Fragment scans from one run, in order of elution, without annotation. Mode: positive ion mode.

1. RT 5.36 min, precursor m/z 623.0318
125.9942 4
287.9446 5
289.9384 7
291.9396 5
322.2683 7
331.9522 11
333.9485 5
351.9587 10
352.9422 4
353.9491 5
393.9707 23
413.9744 16
415.9713 12
455.9883 20
457.9819 5
475.9926 26
477.9876 38
478.9882 5
540.0054 100
541.0138 11
558.0175 29
623.0309 94

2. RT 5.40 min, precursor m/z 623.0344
287.9445 6
289.9449 5
290.9229 5
291.9388 5
331.9518 12
351.9591 7
353.9511 6
373.9622 4
393.9684 21
395.9679 4
413.9738 15
415.9712 15
455.9855 19
457.9837 6
475.9932 20
477.9906 38
478.9770 4
540.0037 96
541.0018 10
558.0152 33
559.0176 5
623.0323 100

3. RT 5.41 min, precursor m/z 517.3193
145.1062 11
147.1201 20
159.1188 15
161.1363 10
173.1339 14
184.0755 63
201.1672 13
213.1668 25
215.1769 15
227.1841 14
228.1803 12
241.1958 25
289.1441 10
365.3214 32
366.3233 13
383.2846 15
383.3294 53
384.3401 11
419.2923 13
420.2870 10
463.2859 100
464.2884 25

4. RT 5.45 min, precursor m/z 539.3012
107.0825 10
109.1091 10
119.0869 9
121.1038 14
126.0226 10
135.1237 14
142.9370 32
145.1043 11
149.1345 9
161.1349 9
177.1717 12
183.1230 12
184.0730 100
187.1520 13
189.1233 9
189.1667 12
203.1512 11
441.3317 45
442.3266 11
459.3396 95
460.3488 24
524.3364 11

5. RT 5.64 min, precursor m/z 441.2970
97.1115 1
107.0920 2
131.0865 1
157.1073 1
159.1164 1
177.0260 2
197.1233 2
239.1832 1
240.0749 1
252.2033 1
267.1706 1
292.2118 1
299.2516 1
322.7923 1
407.2969 2
423.2047 1
423.2787 12
424.2935 6
438.3163 1
439.2145 2
439.3528 1
441.2958 100

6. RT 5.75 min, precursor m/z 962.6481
104.1104 26
105.1115 2
146.9827 1
184.0734 13
483.2453 46
484.2477 11
485.2525 2
520.3394 4
521.3470 1
526.3338 2
542.1572 2
542.3201 100
543.3220 30
544.3359 34
545.2426 1
545.3367 8
546.3367 1

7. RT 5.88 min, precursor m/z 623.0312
287.9522 5
289.9414 5
290.9271 5
329.9567 4
331.9532 11
351.9604 11
352.9463 4
353.9527 5
373.9631 5
393.9702 19
413.9730 13
415.9705 13
455.9844 16
457.9799 5
475.9880 24
477.9878 37
478.9868 4
540.0067 100
541.0103 12
558.0160 32
559.0164 4
623.0339 94

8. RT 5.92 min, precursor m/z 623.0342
125.9960 5
204.9811 4
287.9510 5
289.9380 8
291.9394 4
329.9548 4
331.9553 13
351.9574 9
353.9619 6
393.9707 24
395.9678 5
413.9783 17
415.9718 16
455.9863 18
457.9780 5
475.9928 26
477.9893 42
478.9852 5
540.0050 100
541.0049 10
558.0168 32
623.0341 91

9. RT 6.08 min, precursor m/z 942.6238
104.1098 28
146.9770 5
184.0703 5
404.9777 4
446.2643 4
461.2509 5
462.2762 4
480.3477 7
482.3708 6
485.1387 5
485.2632 80
486.1548 4
486.2105 4
486.2694 17
504.2859 7
504.3332 14
518.3079 4
542.2879 6
544.3336 100
545.3439 40
546.3076 11
618.3063 4

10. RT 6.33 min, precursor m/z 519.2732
98.9881 4
104.1127 8
118.0800 4
146.9886 5
177.0021 4
183.8899 5
184.0741 100
185.0633 4
195.0014 10
301.0415 4
325.2678 8
403.2931 8
404.3101 7
417.2113 4
421.1243 4
421.2272 6
421.3063 77
421.3656 4
422.3120 28
459.2544 4
459.2897 4
473.2668 4

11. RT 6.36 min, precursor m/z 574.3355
104.1126 14
107.0903 10
119.0905 7
121.1054 9
124.9986 7
126.0229 11
145.1078 8
184.0732 100
185.0804 10
219.0736 7
253.1937 21
254.1892 10
258.1118 7
267.1749 7
282.2234 7
321.2537 14
377.2888 7
389.3014 9
395.2793 7
397.3080 16
502.2915 17
520.3177 10

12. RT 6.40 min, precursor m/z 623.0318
287.9502 6
289.9433 6
290.9272 5
329.9586 4
331.9487 9
351.9600 10
353.9540 6
373.9637 5
393.9681 22
395.9680 5
413.9800 16
415.9712 16
455.9854 23
457.9854 7
475.9938 20
477.9885 42
478.9713 5
540.0052 98
541.0100 12
558.0167 34
559.0173 5
623.0301 100

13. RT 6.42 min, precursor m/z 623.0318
125.9975 5
289.9423 9
292.9254 5
329.9568 6
331.9523 12
333.9471 5
351.9602 9
353.9540 6
393.9687 18
395.9619 6
413.9764 16
414.9611 6
415.9715 16
455.9843 25
457.9709 5
475.9937 29
477.9893 41
478.9929 5
540.0059 100
541.0107 15
558.0178 40
623.0320 92

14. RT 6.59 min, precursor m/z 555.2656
104.1073 6
105.0949 3
117.0735 6
126.0248 11
131.0906 6
159.1134 4
161.1468 4
184.0391 4
184.0756 15
198.9019 9
198.9739 100
200.9760 6
216.9714 6
248.0872 3
251.1862 5
281.2167 4
342.1737 5
463.2157 64
464.1703 4
464.2266 13
465.2296 5
555.2706 22

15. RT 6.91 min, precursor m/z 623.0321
269.9368 5
287.9497 5
289.9419 9
290.9301 6
291.9396 5
331.9518 9
351.9601 9
353.9510 5
393.9674 23
395.9648 5
413.9744 15
415.9710 16
416.9597 5
455.9886 21
457.9830 7
475.9905 26
477.9882 36
478.9829 5
540.0021 100
541.0026 11
558.0175 36
623.0317 87

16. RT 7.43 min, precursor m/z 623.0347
269.9402 5
289.9489 8
329.9595 5
331.9552 9
333.9482 5
351.9609 8
353.9505 5
373.9555 5
391.9771 6
393.9723 19
413.9787 13
415.9660 14
455.9861 18
457.9808 7
475.9933 21
477.9888 40
478.9991 7
539.9111 7
540.0060 94
541.0117 10
558.0182 33
623.0356 100

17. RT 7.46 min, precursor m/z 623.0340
204.9762 5
247.9342 5
269.9364 5
287.9464 7
289.9500 8
291.9441 6
309.9477 5
331.9494 8
351.9552 10
393.9728 22
395.9677 5
413.9771 19
415.9704 15
455.9828 25
457.9845 6
475.9926 24
477.9917 40
478.9937 6
540.0027 100
541.0049 8
558.0158 35
623.0339 98

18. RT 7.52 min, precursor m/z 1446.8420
186.0842 9
204.0579 19
204.0880 100
205.0771 9
366.1310 7
407.0636 6
407.1671 70
408.1667 21
518.4986 10
536.4025 6
536.4421 6
536.5016 26
537.4435 8
537.5046 16
554.5151 11
698.5689 6
835.6447 9
861.6142 5
1022.6562 12

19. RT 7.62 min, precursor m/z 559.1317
121.0638 3
148.0120 3
203.1286 3
223.0565 2
224.0742 4
225.0208 3
225.0466 3
226.0544 2
227.0288 3
227.0553 3
269.0431 2
302.2135 3
342.4204 3
359.0428 3
359.0813 2
501.3386 2
502.2382 2
559.1331 100

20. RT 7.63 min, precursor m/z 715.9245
126.0560 18
138.0519 10
144.0469 6
144.0671 16
168.0686 10
184.0650 15
186.0768 58
187.0790 6
204.0885 100
205.0862 12
252.2639 5
264.2687 47
265.2721 11
282.2780 10
327.2181 5
407.1674 9
408.1480 5
502.4975 6
503.5116 9
520.3810 7
520.5052 31
521.5121 12

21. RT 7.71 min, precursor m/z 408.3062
96.0880 5
98.9956 4
114.0731 4
115.0955 4
116.9560 4
125.0001 14
180.0117 5
184.0749 100
185.0761 13
264.2704 47
265.2665 11
319.1068 4
374.1949 4
406.3289 5

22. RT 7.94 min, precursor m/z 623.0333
125.9941 8
287.9473 7
289.9466 9
291.9391 6
311.9518 5
331.9529 16
351.9547 13
352.9439 5
353.9538 6
373.9620 6
391.9770 6
393.9689 24
413.9751 12
415.9698 14
455.9798 26
475.9922 25
477.9900 46
478.9895 6
540.0043 100
541.0142 13
558.0112 31
623.0288 87

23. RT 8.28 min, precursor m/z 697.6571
146.9781 2
158.9657 2
162.9075 2
176.9865 2
184.0365 6
184.0749 62
224.1729 1
226.9511 1
232.9218 2
262.2545 2
280.2532 2
331.1523 1
360.2080 3
360.3222 100
361.2359 2
361.3248 26
362.2515 1
362.3435 3
514.4678 6
638.3940 2
638.4523 3

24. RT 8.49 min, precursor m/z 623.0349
245.9342 6
287.9465 6
289.9455 14
311.9373 7
329.9575 7
331.9506 8
333.9476 8
349.9679 8
351.9583 10
353.9540 6
393.9688 27
413.9774 20
415.9760 21
455.9906 28
456.9926 6
475.9933 23
477.9892 47
478.9878 6
540.0051 100
540.9991 13
558.0170 41
623.0339 90

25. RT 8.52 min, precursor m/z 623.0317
269.9388 6
290.9246 10
291.9380 6
311.9451 8
331.9549 17
349.9641 6
351.9526 9
373.9633 11
391.9682 6
393.9705 24
413.9739 16
415.9667 13
455.9846 17
457.9948 8
475.9968 22
477.9885 36
478.9739 6
539.9003 6
540.0074 100
541.0078 12
558.0143 39
623.0317 95

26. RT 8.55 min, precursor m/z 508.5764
149.1433 2
171.1276 2
184.8857 4
256.3031 4
262.2431 11
263.2532 2
284.3304 4
508.5748 100

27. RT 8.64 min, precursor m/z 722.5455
135.1219 5
176.0612 5
184.0754 83
184.8926 11
185.0785 9
200.9497 17
216.9210 7
226.9375 7
242.9337 6
252.8822 6
310.9338 6
354.9162 5
362.2526 5
511.0797 5
538.5104 6
540.4687 9
541.4783 7
542.4624 10
542.5000 6
664.4449 5
665.4777 6
722.5542 100

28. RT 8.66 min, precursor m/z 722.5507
98.1039 4
134.9996 4
146.9821 4
174.9601 6
184.0744 100
185.0782 10
199.1463 3
200.9337 3
200.9567 5
216.9157 7
226.9536 10
242.9371 3
244.9309 4
244.9748 4
304.9201 3
310.9287 3
362.2519 5
362.9277 4
378.9124 4
385.2739 4
540.4711 6
722.5546 24

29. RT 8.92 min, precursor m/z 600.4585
128.9613 3
135.0080 7
158.9639 19
172.9754 4
184.8944 7
200.9529 24
226.9522 18
299.1176 4
326.8829 4
506.5739 4
532.3416 6
532.4711 100
533.3439 5
533.4743 40
534.4818 10

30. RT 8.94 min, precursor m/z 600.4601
158.9656 23
184.8944 7
200.9527 33
214.9973 4
221.1503 5
226.9465 23
244.9743 5
258.9149 5
270.9709 7
329.2518 6
382.4111 5
532.3293 5
532.4654 100
533.4642 55
534.4727 10
598.6467 6

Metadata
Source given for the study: animalia
Mass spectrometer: maXis
Preparation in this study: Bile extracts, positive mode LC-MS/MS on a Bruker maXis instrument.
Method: positive mode LC-MS/MS, maXis
Material: bile
Project: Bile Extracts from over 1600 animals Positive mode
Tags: Bile Acids, Animals, Bile Salts
Accession: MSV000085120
